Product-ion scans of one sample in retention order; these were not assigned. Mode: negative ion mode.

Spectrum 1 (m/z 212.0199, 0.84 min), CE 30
156.0114 (227), 148.1122 (999), 146.0965 (474), 141.0006 (303), 136.0426 (224), 134.0271 (52), 92.0493 (266)

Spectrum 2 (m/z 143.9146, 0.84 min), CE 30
143.9146 (129), 99.9246 (999)

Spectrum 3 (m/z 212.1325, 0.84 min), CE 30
156.0114 (195), 148.1122 (999), 146.0965 (449), 141.0004 (286), 136.0426 (195), 134.0271 (70), 92.0493 (267)

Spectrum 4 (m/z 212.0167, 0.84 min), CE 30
156.0114 (216), 148.1122 (999), 146.0965 (440), 141.0005 (283), 136.0426 (211), 134.0271 (55), 92.0494 (299)

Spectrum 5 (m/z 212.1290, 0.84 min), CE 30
156.0115 (207), 148.1121 (999), 146.0965 (467), 141.0004 (310), 136.0425 (206), 92.0493 (278)

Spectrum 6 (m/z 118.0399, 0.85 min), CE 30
118.0400 (999), 100.9246 (484), 91.0290 (446), 79.0526 (84)

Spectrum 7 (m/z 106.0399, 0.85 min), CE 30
106.0399 (999), 70.0475 (25)

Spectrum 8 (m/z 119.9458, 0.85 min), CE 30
113.1379 (999)

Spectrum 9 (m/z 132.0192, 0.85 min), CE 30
109.3909 (276), 96.6106 (310), 91.0291 (633), 77.0134 (999)

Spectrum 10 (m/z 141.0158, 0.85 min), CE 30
141.0190 (999), 86.4249 (449)

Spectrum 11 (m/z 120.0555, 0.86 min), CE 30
120.0556 (999), 89.5481 (50), 75.5549 (53), 75.2556 (48)

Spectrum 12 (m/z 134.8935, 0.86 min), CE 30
134.8936 (999), 99.9245 (18), 93.1092 (11)

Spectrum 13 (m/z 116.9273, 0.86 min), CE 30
116.9272 (999), 99.9246 (226), 90.0084 (17)

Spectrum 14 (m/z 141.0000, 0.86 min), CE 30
91.6279 (999), 72.4200 (812), 70.4580 (920)

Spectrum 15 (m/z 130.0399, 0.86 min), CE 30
130.0400 (999), 89.0131 (202), 78.2579 (83), 76.8884 (81), 72.3863 (78), 71.7335 (82)

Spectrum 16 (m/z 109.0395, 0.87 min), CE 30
109.0399 (999), 82.0287 (251), 79.9646 (116)

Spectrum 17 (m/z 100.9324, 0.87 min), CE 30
100.9322 (999), 85.8719 (18)

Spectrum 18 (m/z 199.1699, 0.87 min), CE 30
199.1698 (999), 156.8935 (13), 116.9715 (12), 116.9277 (10), 92.9268 (36)

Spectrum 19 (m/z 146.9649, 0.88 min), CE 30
120.2671 (999)

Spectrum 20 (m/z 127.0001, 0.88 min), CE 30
120.4391 (999), 116.4767 (900)

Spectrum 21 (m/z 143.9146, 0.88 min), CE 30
143.9149 (125), 99.9246 (999)

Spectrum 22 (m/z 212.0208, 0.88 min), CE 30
156.0115 (212), 148.1122 (999), 146.0965 (478), 141.0006 (307), 136.0426 (239), 92.0493 (323)

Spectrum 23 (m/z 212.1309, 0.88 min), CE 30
156.0114 (187), 148.1122 (999), 146.0965 (459), 141.0004 (283), 136.0427 (224), 134.0271 (54), 92.0494 (292)

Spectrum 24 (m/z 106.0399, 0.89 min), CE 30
106.0398 (999), 79.0296 (33), 73.9519 (27)

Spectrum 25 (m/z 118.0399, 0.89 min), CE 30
118.0400 (999), 100.9247 (675), 91.0290 (645), 77.8717 (100)

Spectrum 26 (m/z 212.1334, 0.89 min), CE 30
156.0115 (219), 148.1122 (999), 146.0965 (462), 141.0004 (306), 136.0428 (220), 134.0271 (70), 92.0493 (289)

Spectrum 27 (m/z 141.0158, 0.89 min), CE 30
141.0197 (999), 131.5235 (203), 79.5060 (238)

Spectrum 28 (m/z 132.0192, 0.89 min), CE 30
121.9751 (260), 77.0134 (999)

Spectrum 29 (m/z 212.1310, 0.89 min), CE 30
156.0113 (201), 148.1122 (999), 146.0965 (438), 141.0004 (314), 136.0427 (218), 92.0493 (320)

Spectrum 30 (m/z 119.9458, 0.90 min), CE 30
92.0398 (999)

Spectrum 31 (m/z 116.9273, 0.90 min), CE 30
116.9272 (999), 99.9246 (220), 90.0084 (18)

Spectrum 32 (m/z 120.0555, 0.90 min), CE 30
120.0554 (999), 109.2612 (54), 79.0289 (77)

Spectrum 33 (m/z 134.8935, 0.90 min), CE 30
134.8935 (999), 97.7793 (13)

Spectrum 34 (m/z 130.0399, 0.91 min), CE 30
130.0396 (999), 124.5961 (92), 89.0131 (148), 82.8504 (103)

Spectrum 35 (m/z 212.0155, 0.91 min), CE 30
156.0115 (187), 148.1122 (999), 146.0965 (409), 141.0005 (298), 136.0427 (216), 92.0494 (271)

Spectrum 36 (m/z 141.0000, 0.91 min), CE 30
101.4356 (999), 72.4322 (889)

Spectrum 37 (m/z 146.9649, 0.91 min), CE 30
97.7915 (812), 83.4604 (761), 83.4002 (999)

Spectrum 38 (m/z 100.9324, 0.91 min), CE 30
100.9323 (999), 100.9247 (144), 99.9245 (816)

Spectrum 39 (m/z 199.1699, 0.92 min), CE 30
199.1698 (999), 156.8940 (7), 92.9265 (29)

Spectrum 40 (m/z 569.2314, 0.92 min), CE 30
509.2086 (219), 479.2003 (999), 220.7867 (115), 149.0001 (85)

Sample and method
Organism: Homo sapiens
Acquired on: Thermo Q Exactive HF hybrid Orbitrap
Time: 12 days
Genotype: wild type
Material: iPSC-derived cardiomyocytes
Treatment: fatty acid supplementation
Mass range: lowmz
Method: reversed phase C18, negative mode
Study: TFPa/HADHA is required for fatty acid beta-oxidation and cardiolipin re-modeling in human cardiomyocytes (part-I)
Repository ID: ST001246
